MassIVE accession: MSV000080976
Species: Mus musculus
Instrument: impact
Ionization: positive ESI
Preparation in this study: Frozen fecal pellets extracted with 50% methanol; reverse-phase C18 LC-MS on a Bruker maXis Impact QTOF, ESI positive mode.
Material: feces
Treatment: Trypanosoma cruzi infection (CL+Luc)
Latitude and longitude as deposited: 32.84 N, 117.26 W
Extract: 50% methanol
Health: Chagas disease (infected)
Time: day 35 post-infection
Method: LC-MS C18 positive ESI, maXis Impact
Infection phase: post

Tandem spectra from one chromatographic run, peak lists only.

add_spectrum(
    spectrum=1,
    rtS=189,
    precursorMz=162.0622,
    mz_values=[89.0445, 116.0548, 117.0584, 134.0651, 144.0495, 145.0528, 154.0454, 162.0598],
    intensity_values=[244, 999, 70, 55, 741, 57, 21, 778]
)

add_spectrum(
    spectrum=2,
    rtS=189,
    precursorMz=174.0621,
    mz_values=[91.0595, 104.0543, 105.0514, 118.0717, 128.0547, 129.0515, 132.0499, 133.0500, 146.0650, 147.0676],
    intensity_values=[108, 87, 34, 81, 943, 211, 296, 36, 999, 79]
)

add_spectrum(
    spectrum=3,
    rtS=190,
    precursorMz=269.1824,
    mz_values=[93.0756, 95.0910, 105.0758, 107.0910, 109.1067, 119.0902, 121.1068, 131.0901, 133.1062, 135.0862, 145.1060, 147.1217, 149.1021, 149.1379, 159.1231, 163.1532, 173.1365, 175.1176, 179.1106, 191.1469, 193.1261, 233.1580],
    intensity_values=[309, 416, 383, 582, 359, 335, 379, 346, 999, 350, 432, 525, 292, 271, 291, 258, 528, 315, 579, 398, 305, 290]
)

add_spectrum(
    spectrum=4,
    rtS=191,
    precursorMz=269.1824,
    mz_values=[81.0758, 91.0592, 93.0759, 95.0914, 105.0756, 107.0911, 109.1068, 119.0908, 121.1063, 131.0912, 133.1065, 135.0867, 145.1062, 147.1218, 149.1024, 149.1378, 159.1219, 173.1368, 175.1170, 179.1118, 191.1486, 193.1285],
    intensity_values=[258, 248, 549, 360, 575, 736, 423, 526, 341, 436, 999, 431, 436, 500, 385, 277, 301, 416, 309, 621, 304, 249]
)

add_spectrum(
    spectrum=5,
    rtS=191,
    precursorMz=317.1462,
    mz_values=[95.0555, 105.0753, 112.1168, 116.0759, 121.0703, 123.0497, 124.0539, 135.0842, 137.0656, 147.0850, 149.0644, 151.0785, 158.1219, 160.0580, 161.0639, 163.0794, 175.0803, 176.0830, 189.0972, 193.0924, 266.0386, 299.1314],
    intensity_values=[38, 47, 38, 36, 51, 746, 36, 47, 118, 40, 359, 68, 55, 87, 110, 269, 999, 123, 41, 57, 56, 76]
)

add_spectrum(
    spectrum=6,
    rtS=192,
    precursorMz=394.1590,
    mz_values=[86.1027, 110.0762, 123.0476, 136.0813, 148.0095, 157.9924, 187.0443, 188.0383, 215.1287, 216.0920, 217.0930, 230.1098, 240.0934, 241.0973, 241.1451, 246.1013, 266.0412, 272.1150, 279.1374, 300.1132, 301.1241, 394.1543],
    intensity_values=[236, 122, 164, 204, 119, 119, 216, 134, 268, 999, 175, 152, 456, 154, 830, 158, 118, 136, 134, 513, 125, 909]
)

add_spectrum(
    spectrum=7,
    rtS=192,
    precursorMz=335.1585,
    mz_values=[105.0759, 121.0705, 123.0493, 124.0517, 125.0624, 129.0748, 133.0701, 135.0866, 137.0647, 147.0491, 147.0853, 149.0645, 150.0683, 151.0792, 160.0574, 161.0638, 163.0800, 175.0799, 176.0841, 189.0960, 193.0894, 299.1309],
    intensity_values=[25, 39, 701, 38, 24, 34, 28, 30, 123, 34, 38, 335, 30, 52, 59, 104, 272, 999, 119, 47, 60, 67]
)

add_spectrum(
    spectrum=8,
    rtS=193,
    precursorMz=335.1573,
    mz_values=[110.0755, 121.0698, 123.0494, 124.0531, 129.0755, 133.0698, 137.0655, 147.0499, 147.0854, 149.0645, 151.0812, 160.0573, 161.0640, 163.0805, 175.0420, 175.0800, 176.0865, 181.0977, 189.0948, 193.0901, 207.0676, 299.1318],
    intensity_values=[37, 69, 897, 62, 38, 54, 123, 47, 73, 431, 56, 87, 133, 293, 39, 999, 156, 32, 36, 110, 60, 65]
)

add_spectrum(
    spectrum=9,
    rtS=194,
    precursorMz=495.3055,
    mz_values=[100.0816, 112.1174, 129.1440, 155.1226, 171.1532, 213.0950, 225.0953, 229.2067, 253.0903, 271.1009, 324.1629, 350.1778, 368.1895, 421.2143, 422.2172, 452.2568, 453.2604, 466.2721, 467.2755, 478.2729, 479.2746, 495.2986],
    intensity_values=[34, 79, 38, 97, 19, 22, 71, 24, 31, 26, 25, 49, 19, 100, 30, 75, 27, 257, 100, 118, 47, 999]
)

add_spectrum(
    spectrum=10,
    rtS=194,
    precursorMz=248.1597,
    mz_values=[84.0869, 91.0594, 103.0597, 104.0674, 107.0555, 112.1177, 113.0766, 119.0538, 120.0628, 131.0557, 155.1230, 156.1252, 163.0448, 179.0899, 182.0771, 197.1015, 207.0852, 210.0725, 211.0776, 225.0954, 226.0983, 229.2058],
    intensity_values=[106, 94, 61, 65, 139, 245, 107, 75, 88, 132, 630, 56, 41, 72, 64, 65, 57, 142, 40, 999, 137, 50]
)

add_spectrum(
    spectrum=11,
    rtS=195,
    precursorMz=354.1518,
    mz_values=[84.0875, 85.0339, 130.0703, 134.0652, 150.0594, 152.0755, 159.0955, 163.0919, 181.1004, 195.0709, 207.0801, 213.0806, 225.0926, 249.1064, 263.1226, 267.1167, 275.1208, 279.0907, 279.1161, 281.1330, 292.1487, 293.1321],
    intensity_values=[125, 108, 727, 303, 999, 882, 109, 450, 161, 169, 173, 117, 402, 383, 168, 195, 268, 180, 164, 355, 129, 230]
)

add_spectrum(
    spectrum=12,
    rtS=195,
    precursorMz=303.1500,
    mz_values=[84.0863, 99.0871, 107.0565, 109.1064, 110.0783, 116.0754, 130.0693, 132.0864, 133.0888, 144.0861, 144.1417, 159.0964, 160.0966, 170.0646, 173.0880, 222.1543, 231.1228, 232.1301, 240.1617, 257.1146, 283.1161, 285.1232],
    intensity_values=[115, 61, 93, 66, 61, 63, 128, 448, 110, 86, 60, 999, 127, 140, 57, 67, 346, 57, 76, 61, 81, 84]
)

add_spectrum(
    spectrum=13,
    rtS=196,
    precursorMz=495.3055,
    mz_values=[84.0871, 100.0813, 112.1175, 129.1438, 155.1227, 171.1538, 213.0950, 225.0953, 229.2054, 253.0895, 271.1005, 324.1625, 350.1774, 421.2148, 422.2180, 452.2569, 453.2606, 466.2721, 467.2760, 478.2723, 479.2753, 495.2987],
    intensity_values=[22, 38, 78, 47, 114, 20, 24, 85, 27, 38, 29, 24, 51, 111, 35, 88, 30, 287, 100, 132, 47, 999]
)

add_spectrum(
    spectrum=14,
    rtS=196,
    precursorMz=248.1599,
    mz_values=[84.0871, 91.0607, 103.0599, 104.0669, 107.0549, 112.1176, 113.0763, 119.0541, 120.0624, 129.1444, 131.0543, 155.1227, 156.1258, 163.0441, 179.0892, 182.0760, 197.1011, 207.0847, 210.0723, 211.0791, 225.0954, 226.0983],
    intensity_values=[149, 97, 71, 48, 119, 227, 119, 70, 104, 44, 134, 610, 42, 42, 64, 74, 45, 55, 155, 69, 999, 134]
)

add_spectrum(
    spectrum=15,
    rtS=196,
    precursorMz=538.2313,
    mz_values=[72.0877, 206.1217, 207.1230, 220.1372, 221.1344, 222.1165, 223.1199, 223.1487, 239.1423, 277.1944, 278.1970, 292.2053, 293.1887, 294.2216, 295.2239, 302.0740, 310.2167, 311.2192, 441.2413, 458.2682, 459.2707, 460.2724],
    intensity_values=[57, 414, 45, 43, 66, 327, 49, 50, 46, 285, 58, 84, 119, 384, 64, 94, 184, 43, 137, 999, 327, 52]
)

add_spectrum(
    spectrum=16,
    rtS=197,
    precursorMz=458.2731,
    mz_values=[72.0879, 107.0545, 123.0489, 205.1378, 206.1220, 207.1249, 222.1168, 223.1196, 223.1479, 236.1323, 245.0484, 276.2113, 277.1953, 278.1987, 292.2071, 293.1907, 294.2211, 310.2162, 323.0943, 351.0908, 441.2413, 458.2675],
    intensity_values=[69, 60, 36, 163, 999, 121, 220, 39, 50, 81, 36, 121, 145, 40, 38, 72, 110, 36, 70, 36, 108, 432]
)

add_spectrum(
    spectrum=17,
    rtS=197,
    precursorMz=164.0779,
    mz_values=[77.0446, 91.0602, 93.0634, 94.0710, 95.0554, 104.0549, 105.0518, 116.0547, 117.0622, 118.0705, 119.0545, 119.0743, 122.0653, 123.0678, 128.0528, 134.0655, 135.0717, 136.0809, 144.0502, 146.0651, 162.0586, 164.0758],
    intensity_values=[46, 292, 47, 324, 49, 291, 75, 69, 150, 378, 128, 57, 885, 52, 36, 46, 38, 112, 35, 359, 44, 999]
)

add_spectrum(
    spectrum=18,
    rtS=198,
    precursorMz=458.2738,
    mz_values=[72.0873, 107.0559, 123.0486, 137.0642, 164.0754, 201.0582, 205.1383, 206.1221, 207.1243, 222.1167, 236.1345, 245.0490, 276.2112, 277.1967, 293.1924, 294.2231, 323.0946, 351.0958, 422.1653, 441.2366, 442.2458, 458.2683],
    intensity_values=[59, 135, 82, 43, 62, 62, 180, 999, 111, 276, 85, 82, 81, 139, 46, 111, 75, 77, 47, 119, 47, 380]
)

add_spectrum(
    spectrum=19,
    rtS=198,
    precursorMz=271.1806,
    mz_values=[84.0865, 107.0545, 108.0569, 112.1177, 113.0762, 121.0697, 129.1448, 133.0693, 134.0778, 135.0488, 135.0861, 148.0577, 150.0724, 151.0790, 155.1232, 156.1246, 163.0805, 165.0959, 191.0751, 197.1328, 206.1227, 229.2058],
    intensity_values=[186, 999, 71, 387, 101, 98, 59, 51, 70, 162, 47, 60, 565, 89, 606, 59, 294, 273, 539, 42, 139, 47]
)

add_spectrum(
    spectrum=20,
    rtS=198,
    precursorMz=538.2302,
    mz_values=[112.1181, 129.1429, 151.0797, 155.1237, 164.0745, 191.0748, 192.0771, 206.1220, 222.1170, 248.1348, 277.1934, 294.2217, 303.1742, 319.2077, 360.2301, 362.2474, 377.2575, 378.2646, 458.2659, 459.2701, 467.2482, 524.3129],
    intensity_values=[106, 232, 128, 71, 110, 999, 105, 201, 164, 208, 204, 169, 144, 56, 98, 125, 485, 65, 418, 95, 55, 91]
)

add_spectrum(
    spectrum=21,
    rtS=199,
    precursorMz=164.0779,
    mz_values=[77.0457, 91.0599, 93.0635, 94.0704, 95.0530, 103.0599, 104.0550, 105.0522, 110.0677, 116.0544, 117.0629, 118.0706, 119.0541, 122.0647, 123.0683, 128.0533, 134.0664, 136.0813, 144.0494, 146.0647, 162.0586, 164.0751],
    intensity_values=[88, 415, 59, 455, 44, 42, 380, 116, 54, 128, 158, 513, 206, 999, 81, 57, 59, 97, 48, 330, 133, 853]
)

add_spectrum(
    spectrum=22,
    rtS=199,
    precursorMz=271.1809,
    mz_values=[84.0873, 103.0602, 107.0549, 108.0572, 110.0729, 112.1178, 113.0771, 119.0542, 121.0693, 129.1441, 133.0695, 135.0489, 148.0576, 150.0725, 151.0786, 155.1231, 163.0806, 165.0960, 191.0744, 192.0795, 206.1213, 229.2063],
    intensity_values=[242, 58, 999, 53, 46, 431, 171, 50, 105, 102, 49, 187, 70, 487, 118, 639, 191, 252, 501, 47, 123, 58]
)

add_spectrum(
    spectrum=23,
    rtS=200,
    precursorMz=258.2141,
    mz_values=[70.0719, 81.0759, 95.0916, 109.1069, 222.1892, 223.1931, 240.2001, 241.2031, 258.2106],
    intensity_values=[35, 23, 46, 21, 358, 48, 999, 119, 385]
)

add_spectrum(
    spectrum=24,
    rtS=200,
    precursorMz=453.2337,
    mz_values=[85.0338, 116.0759, 120.0867, 121.1087, 126.0268, 139.1182, 156.0807, 192.1082, 203.1336, 206.1214, 241.1503, 265.0878, 269.1451, 274.1134, 287.1519, 294.2178, 323.0957, 328.2141, 329.2185, 428.1100, 451.2180, 453.2302],
    intensity_values=[171, 152, 119, 104, 493, 252, 110, 100, 365, 131, 114, 99, 133, 162, 126, 108, 239, 999, 176, 104, 708, 855]
)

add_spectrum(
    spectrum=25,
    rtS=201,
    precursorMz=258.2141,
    mz_values=[70.0718, 81.0765, 95.0910, 123.1225, 222.1903, 223.1926, 240.2001, 241.2031, 258.2104],
    intensity_values=[32, 42, 45, 26, 419, 42, 999, 101, 363]
)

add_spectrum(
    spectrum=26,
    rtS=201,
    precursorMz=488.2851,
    mz_values=[84.0872, 116.0770, 123.0480, 137.0642, 187.1481, 215.0894, 222.1142, 235.1506, 236.1319, 237.1366, 265.0866, 298.1305, 306.2248, 307.2039, 308.2059, 324.2318, 346.1312, 347.1268, 433.1360, 470.2600, 471.2487, 488.2779],
    intensity_values=[87, 102, 86, 217, 109, 330, 140, 267, 999, 161, 134, 129, 162, 255, 98, 117, 369, 169, 87, 80, 84, 403]
)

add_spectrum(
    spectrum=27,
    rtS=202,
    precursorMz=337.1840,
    mz_values=[86.1030, 95.0894, 105.0754, 110.0757, 119.0775, 120.0848, 132.0863, 133.0891, 138.0958, 143.0894, 144.1080, 164.0791, 177.0588, 178.0902, 178.1272, 179.0944, 182.0863, 187.1536, 191.0374, 196.1026, 206.1246, 207.0694],
    intensity_values=[73, 42, 139, 47, 44, 176, 994, 82, 127, 43, 42, 40, 40, 999, 47, 93, 42, 48, 44, 63, 48, 72]
)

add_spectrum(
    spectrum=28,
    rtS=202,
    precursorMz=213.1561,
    mz_values=[79.0609, 81.0758, 83.0553, 91.0600, 93.0758, 94.0799, 95.0548, 95.0913, 97.0701, 105.0505, 105.0750, 107.0562, 107.0910, 108.0935, 111.0858, 125.0658, 133.1066, 135.1219, 136.1256, 149.1370, 153.1340],
    intensity_values=[160, 45, 55, 95, 328, 20, 46, 24, 60, 61, 51, 24, 180, 22, 25, 24, 100, 999, 91, 51, 32]
)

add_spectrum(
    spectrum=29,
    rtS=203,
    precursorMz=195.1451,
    mz_values=[67.0619, 77.0435, 79.0604, 81.0760, 83.0563, 91.0585, 93.0754, 95.0550, 95.0910, 105.0504, 105.0755, 107.0549, 107.0910, 133.1060, 135.0503, 135.1221, 136.1252, 149.1404, 151.1175, 153.1345],
    intensity_values=[20, 20, 151, 35, 32, 106, 221, 38, 28, 115, 61, 38, 220, 98, 35, 999, 63, 24, 23, 25]
)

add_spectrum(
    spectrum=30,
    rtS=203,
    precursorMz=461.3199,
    mz_values=[125.0648, 133.1067, 135.1220, 136.1252, 139.0804, 149.1377, 177.0608, 177.1325, 195.1423, 196.1445, 206.1210, 213.1531, 214.1559],
    intensity_values=[37, 69, 999, 115, 43, 84, 41, 134, 308, 48, 25, 74, 21]
)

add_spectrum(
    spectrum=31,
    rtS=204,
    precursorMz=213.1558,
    mz_values=[77.0444, 79.0603, 81.0758, 83.0561, 91.0598, 93.0759, 95.0558, 97.0716, 105.0497, 105.0750, 107.0911, 111.0847, 121.0704, 131.0918, 133.1065, 135.1221, 136.1247, 139.0813, 149.1382, 151.1182, 177.1330],
    intensity_values=[24, 195, 48, 46, 117, 343, 54, 47, 94, 69, 216, 27, 26, 30, 143, 999, 86, 23, 47, 22, 33]
)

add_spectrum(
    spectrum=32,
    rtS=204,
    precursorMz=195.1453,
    mz_values=[67.0634, 77.0453, 79.0609, 81.0757, 91.0596, 93.0751, 97.0724, 103.0593, 105.0493, 105.0749, 107.0543, 107.0900, 109.0700, 118.0451, 133.0684, 133.1061, 135.0482, 135.1219, 136.1244],
    intensity_values=[59, 46, 210, 108, 246, 265, 88, 78, 98, 111, 80, 184, 43, 57, 44, 71, 138, 999, 91]
)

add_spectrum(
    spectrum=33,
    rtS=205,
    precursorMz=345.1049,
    mz_values=[74.0662, 84.0885, 86.1021, 119.0931, 120.0890, 121.0711, 122.0679, 123.0495, 132.1082, 140.0757, 142.1270, 159.1196, 161.1002, 177.0606, 187.1476, 205.0540, 239.0764, 253.0904, 257.0839, 275.1494, 276.1559, 299.0954],
    intensity_values=[67, 143, 236, 64, 68, 65, 88, 276, 77, 99, 104, 75, 70, 177, 365, 185, 76, 69, 83, 999, 116, 330]
)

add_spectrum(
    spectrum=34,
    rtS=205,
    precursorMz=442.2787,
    mz_values=[72.0874, 107.0546, 112.1173, 149.0647, 205.1379, 206.1219, 207.1252, 220.1373, 223.1482, 276.2109, 277.1953, 278.1982, 294.2214, 295.2245, 425.2464, 426.2487, 442.2726],
    intensity_values=[51, 118, 20, 45, 173, 999, 137, 73, 45, 116, 160, 30, 109, 22, 86, 26, 284]
)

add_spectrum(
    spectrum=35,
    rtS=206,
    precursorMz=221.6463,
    mz_values=[72.0871, 105.0500, 107.0546, 108.0583, 116.0547, 121.0694, 134.0651, 144.0492, 148.0446, 149.0643, 162.0596, 163.0633, 206.1220, 207.1255],
    intensity_values=[27, 35, 999, 61, 74, 35, 102, 152, 60, 27, 855, 81, 272, 30]
)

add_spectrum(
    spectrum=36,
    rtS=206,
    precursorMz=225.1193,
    mz_values=[91.0603, 93.0740, 95.0549, 105.0745, 107.0547, 108.0573, 109.0721, 116.0560, 117.0576, 119.0898, 120.0925, 121.1075, 133.1049, 134.0660, 135.0694, 137.1004, 144.0495, 145.0536, 161.1001, 162.0598, 163.0635, 164.0676],
    intensity_values=[95, 58, 47, 66, 185, 55, 49, 73, 85, 223, 43, 46, 84, 84, 75, 153, 67, 222, 56, 319, 999, 126]
)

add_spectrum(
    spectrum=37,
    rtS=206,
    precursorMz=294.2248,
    mz_values=[72.0874, 95.0906, 100.0823, 107.0548, 108.0590, 110.0770, 112.1188, 149.0641, 161.1171, 162.0605, 163.0910, 164.0965, 165.0811, 181.1015, 182.1042, 206.1219, 207.1228, 223.0309, 236.0637, 248.1828, 259.1352, 277.2026],
    intensity_values=[96, 73, 67, 414, 51, 57, 72, 110, 49, 101, 627, 68, 53, 999, 153, 950, 170, 61, 52, 69, 52, 83]
)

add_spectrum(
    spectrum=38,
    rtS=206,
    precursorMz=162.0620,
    mz_values=[89.0444, 90.0458, 91.0599, 92.0564, 94.0713, 105.0498, 116.0547, 117.0581, 120.0505, 129.0496, 134.0656, 144.0492, 145.0519, 162.0600],
    intensity_values=[153, 9, 16, 27, 19, 13, 415, 23, 64, 9, 59, 226, 20, 999]
)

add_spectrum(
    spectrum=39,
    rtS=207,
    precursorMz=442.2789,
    mz_values=[72.0876, 107.0546, 112.1177, 149.0647, 205.1379, 206.1221, 207.1253, 220.1375, 223.1490, 276.2107, 277.1954, 278.1983, 294.2210, 425.2465, 442.2729],
    intensity_values=[52, 125, 21, 49, 174, 999, 145, 70, 42, 109, 150, 31, 98, 74, 244]
)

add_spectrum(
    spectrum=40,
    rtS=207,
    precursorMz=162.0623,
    mz_values=[89.0447, 92.0559, 105.0512, 116.0551, 117.0398, 117.0598, 120.0495, 129.0489, 134.0663, 144.0494, 145.0529, 162.0600],
    intensity_values=[194, 37, 10, 491, 11, 29, 72, 25, 46, 235, 22, 999]
)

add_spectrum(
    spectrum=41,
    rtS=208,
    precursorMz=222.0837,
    mz_values=[92.0547, 107.0547, 116.0543, 134.0650, 144.0496, 148.0444, 162.0599, 163.0640, 206.1216],
    intensity_values=[24, 253, 70, 134, 168, 46, 999, 59, 52]
)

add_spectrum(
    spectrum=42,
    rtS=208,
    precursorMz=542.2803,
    mz_values=[86.1029, 152.0756, 166.0909, 187.1488, 199.1490, 200.0958, 215.1432, 218.1069, 236.1171, 237.1202, 251.1443, 253.1589, 265.1586, 269.1516, 279.1390, 279.1743, 293.1532, 295.1687, 313.1792, 331.1906, 349.1992, 458.2314],
    intensity_values=[126, 101, 95, 261, 121, 189, 102, 277, 999, 101, 98, 100, 264, 106, 98, 318, 98, 187, 303, 195, 214, 128]
)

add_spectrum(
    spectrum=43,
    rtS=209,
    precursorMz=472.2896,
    mz_values=[72.0879, 107.0546, 137.0647, 179.0751, 205.1378, 206.1221, 207.1251, 220.1380, 235.1487, 236.1327, 237.1357, 250.1486, 253.1588, 276.2114, 277.1953, 294.2216, 306.2211, 307.2075, 324.2318, 455.2576, 456.2609, 472.2831],
    intensity_values=[101, 77, 235, 62, 164, 983, 143, 90, 205, 999, 177, 76, 56, 146, 172, 132, 159, 181, 129, 221, 64, 761]
)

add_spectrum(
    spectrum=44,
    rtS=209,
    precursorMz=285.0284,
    mz_values=[65.0461, 80.0555, 92.0553, 93.0591, 108.0500, 109.0536, 110.0647, 120.0623, 130.0219, 132.0184, 156.0164, 157.0186, 158.0135],
    intensity_values=[25, 23, 651, 31, 999, 60, 106, 42, 130, 25, 997, 49, 34]
)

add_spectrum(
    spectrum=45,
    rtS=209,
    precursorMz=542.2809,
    mz_values=[86.1021, 152.0753, 184.0650, 187.1494, 200.0970, 215.1441, 218.1071, 236.1171, 237.1205, 251.1418, 253.1596, 265.1588, 269.1543, 279.1386, 279.1740, 293.1548, 295.1698, 313.1790, 331.1903, 341.1749, 349.1998, 458.2351],
    intensity_values=[149, 107, 130, 351, 164, 120, 307, 999, 105, 115, 118, 234, 161, 135, 339, 118, 228, 439, 213, 110, 200, 154]
)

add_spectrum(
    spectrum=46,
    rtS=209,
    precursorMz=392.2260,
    mz_values=[86.0661, 86.1020, 87.1057, 88.0825, 98.1022, 99.1066, 113.0765, 120.0870, 127.1294, 132.0851, 137.0647, 142.1270, 155.1238, 166.0909, 171.1539, 172.1580, 181.1383, 183.1195, 199.1490, 200.1513, 227.1440, 319.1763],
    intensity_values=[76, 143, 28, 82, 697, 50, 25, 127, 24, 30, 21, 47, 158, 105, 419, 31, 58, 31, 999, 113, 42, 168]
)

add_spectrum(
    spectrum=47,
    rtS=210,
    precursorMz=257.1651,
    mz_values=[84.0865, 91.0608, 103.0593, 107.0545, 112.1180, 113.0771, 119.0539, 121.0700, 129.1436, 131.0534, 135.0486, 155.1235, 156.1283, 186.1070, 197.0986, 207.0841, 223.0797, 225.0963, 226.0974, 240.2016, 251.0753, 252.0748],
    intensity_values=[282, 99, 84, 74, 791, 163, 95, 121, 290, 76, 186, 980, 90, 271, 95, 71, 201, 942, 224, 81, 999, 235]
)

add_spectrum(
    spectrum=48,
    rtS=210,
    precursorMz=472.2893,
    mz_values=[72.0879, 107.0548, 137.0647, 205.1378, 206.1220, 207.1255, 220.1370, 223.1489, 235.1482, 236.1324, 237.1357, 250.1469, 253.1590, 276.2111, 277.1957, 294.2214, 306.2223, 307.2065, 324.2313, 455.2571, 456.2597, 472.2830],
    intensity_values=[120, 104, 240, 158, 999, 134, 69, 51, 205, 990, 160, 81, 50, 105, 137, 116, 131, 160, 97, 170, 55, 611]
)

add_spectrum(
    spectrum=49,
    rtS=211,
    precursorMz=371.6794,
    mz_values=[70.0719, 84.0506, 86.1029, 110.0766, 111.0611, 120.0858, 121.0489, 127.0373, 136.0443, 139.0551, 142.0374, 153.0709, 154.0694, 170.0966, 171.0271, 181.0651, 181.1017, 217.1378, 218.1416, 232.0794, 233.1692, 245.1317],
    intensity_values=[208, 110, 93, 990, 164, 309, 158, 80, 73, 126, 157, 532, 80, 148, 124, 174, 81, 999, 114, 100, 84, 330]
)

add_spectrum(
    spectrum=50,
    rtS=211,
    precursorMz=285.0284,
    mz_values=[65.0455, 92.0554, 93.0588, 108.0499, 109.0528, 110.0652, 120.0602, 130.0229, 132.0165, 156.0165, 157.0194, 158.0123],
    intensity_values=[33, 699, 28, 999, 63, 87, 53, 74, 21, 884, 54, 22]
)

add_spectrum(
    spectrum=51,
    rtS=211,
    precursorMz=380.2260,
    mz_values=[74.0678, 86.1024, 101.0767, 120.0866, 124.1181, 126.1343, 142.1276, 143.1249, 166.0905, 169.1383, 187.1489, 188.1518, 215.1459, 279.1744],
    intensity_values=[41, 230, 99, 80, 35, 21, 209, 70, 33, 44, 999, 126, 29, 21]
)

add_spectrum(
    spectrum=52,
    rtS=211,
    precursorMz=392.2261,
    mz_values=[70.0729, 86.0656, 86.1028, 88.0810, 98.1020, 110.0761, 116.0746, 120.0856, 123.1229, 142.1283, 147.0833, 149.0261, 155.1239, 166.0921, 171.1544, 199.1494, 200.1529, 235.1217, 236.1225, 263.1211, 319.1761, 320.1821],
    intensity_values=[83, 53, 191, 119, 579, 124, 56, 194, 58, 71, 62, 57, 183, 109, 255, 723, 67, 191, 53, 62, 999, 147]
)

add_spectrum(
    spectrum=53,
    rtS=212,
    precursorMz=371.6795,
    mz_values=[70.0721, 76.0287, 83.0677, 84.0504, 86.1027, 93.0508, 110.0765, 111.0614, 120.0859, 121.0492, 136.0447, 139.0546, 142.0378, 153.0707, 170.0975, 171.0284, 181.0652, 181.1024, 217.1374, 218.1423, 232.0816, 245.1323],
    intensity_values=[344, 88, 87, 94, 113, 94, 999, 200, 342, 137, 80, 101, 84, 617, 109, 150, 172, 119, 786, 145, 92, 354]
)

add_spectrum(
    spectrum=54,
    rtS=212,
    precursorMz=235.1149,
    mz_values=[91.0587, 107.0546, 116.0563, 118.0708, 119.0724, 131.0739, 137.0633, 145.0812, 146.0887, 147.0965, 148.1004, 161.0755, 161.1126, 173.0763, 174.0827, 175.0820, 189.1071, 191.0857, 192.0883, 202.0778, 217.1017, 218.1019],
    intensity_values=[32, 51, 47, 183, 22, 26, 43, 249, 81, 505, 45, 29, 247, 392, 67, 31, 158, 999, 92, 58, 364, 50]
)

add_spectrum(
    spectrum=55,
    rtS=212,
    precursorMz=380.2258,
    mz_values=[84.0857, 86.1027, 101.0782, 110.0761, 116.0736, 120.0864, 124.1171, 130.0711, 142.1272, 143.1246, 149.0649, 165.0614, 166.0920, 169.1381, 187.1484, 188.1517, 215.1449, 279.1735, 297.0797, 297.2339, 315.0892, 378.2189],
    intensity_values=[38, 139, 87, 40, 81, 105, 65, 57, 152, 88, 37, 38, 66, 48, 999, 86, 63, 38, 106, 61, 84, 38]
)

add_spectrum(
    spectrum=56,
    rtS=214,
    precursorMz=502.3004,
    mz_values=[72.0876, 112.1171, 132.0716, 137.0647, 179.0759, 235.1484, 236.1322, 237.1351, 238.1373, 245.1534, 250.1475, 253.1570, 306.2209, 307.2057, 308.2090, 324.2317, 325.2390, 423.3234, 485.2679, 486.2698, 502.2933],
    intensity_values=[54, 30, 28, 207, 53, 152, 999, 152, 20, 53, 75, 48, 136, 186, 36, 130, 22, 31, 91, 32, 411]
)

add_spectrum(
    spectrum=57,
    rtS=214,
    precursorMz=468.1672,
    mz_values=[86.1021, 107.0543, 110.0763, 116.0766, 137.0654, 144.0710, 162.0809, 177.0585, 179.0751, 206.1220, 235.1505, 236.1320, 249.1040, 250.1482, 277.1928, 294.0347, 307.2047, 312.0446, 324.2296, 352.0761, 410.1157, 455.2568],
    intensity_values=[63, 84, 61, 107, 144, 93, 399, 64, 66, 999, 63, 376, 106, 104, 92, 76, 106, 79, 130, 173, 91, 501]
)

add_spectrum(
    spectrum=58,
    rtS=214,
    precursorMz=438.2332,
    mz_values=[86.0664, 86.1025, 107.0546, 120.0860, 132.0704, 142.0550, 147.0488, 201.0594, 203.1231, 204.1064, 205.1362, 206.1220, 220.1360, 223.1493, 245.1531, 256.0636, 277.1937, 292.2053, 294.2225, 298.1122, 323.0945, 422.1596],
    intensity_values=[150, 337, 78, 93, 999, 84, 698, 356, 89, 319, 71, 412, 75, 80, 376, 177, 192, 83, 241, 70, 256, 84]
)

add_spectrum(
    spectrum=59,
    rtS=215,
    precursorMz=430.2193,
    mz_values=[70.0735, 86.1031, 108.0175, 116.0764, 121.0740, 126.0266, 126.0968, 130.0554, 136.0779, 152.0422, 152.1136, 166.0562, 173.1336, 180.0366, 201.1286, 221.1356, 238.0781, 239.1796, 240.0776, 255.1111, 427.2380, 427.2793],
    intensity_values=[87, 152, 316, 107, 100, 132, 136, 91, 195, 442, 262, 214, 500, 397, 208, 89, 999, 245, 91, 103, 161, 116]
)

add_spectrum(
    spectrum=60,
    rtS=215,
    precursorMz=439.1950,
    mz_values=[72.0875, 86.0667, 107.0552, 132.0711, 147.0494, 201.0597, 202.0619, 204.1069, 206.1220, 256.0644, 257.0671, 265.0924, 277.1954, 291.0671, 294.2193, 296.1075, 298.1115, 323.0948, 324.0980, 394.1685, 422.1624, 423.1651],
    intensity_values=[70, 78, 82, 245, 465, 999, 112, 175, 537, 524, 107, 76, 193, 200, 175, 81, 156, 768, 174, 99, 335, 93]
)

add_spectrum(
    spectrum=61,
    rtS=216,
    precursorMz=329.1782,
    mz_values=[84.0858, 86.1051, 110.0683, 121.0688, 123.0492, 124.0813, 128.0753, 132.1041, 133.0719, 142.0925, 147.0497, 149.0647, 151.0562, 152.0757, 153.0782, 154.0919, 161.0651, 165.0596, 170.0858, 180.0695, 259.1196, 282.1497],
    intensity_values=[28, 43, 46, 26, 166, 58, 28, 26, 28, 41, 28, 353, 34, 999, 87, 30, 153, 30, 370, 36, 87, 57]
)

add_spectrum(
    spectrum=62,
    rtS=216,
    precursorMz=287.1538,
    mz_values=[92.0551, 93.0755, 95.0921, 97.0706, 105.0747, 107.0897, 108.0505, 110.0671, 119.0907, 129.0746, 130.0715, 132.0483, 133.1036, 135.0521, 156.0163, 158.0655, 160.0825, 175.1155, 215.1299, 216.1327, 243.1530, 287.1507],
    intensity_values=[137, 32, 30, 32, 31, 43, 221, 45, 47, 30, 35, 35, 31, 39, 119, 59, 48, 38, 724, 52, 57, 999]
)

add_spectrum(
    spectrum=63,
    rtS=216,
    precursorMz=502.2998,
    mz_values=[110.0770, 120.0845, 137.0638, 156.0825, 162.0605, 206.1211, 235.1504, 236.1314, 237.1351, 245.1549, 250.1460, 306.2197, 307.2059, 323.0954, 324.2328, 347.1286, 423.3264, 485.2686, 486.2680, 499.2903, 500.2893, 502.2924],
    intensity_values=[57, 51, 166, 57, 85, 55, 60, 999, 172, 53, 140, 73, 112, 73, 135, 179, 67, 281, 135, 50, 75, 607]
)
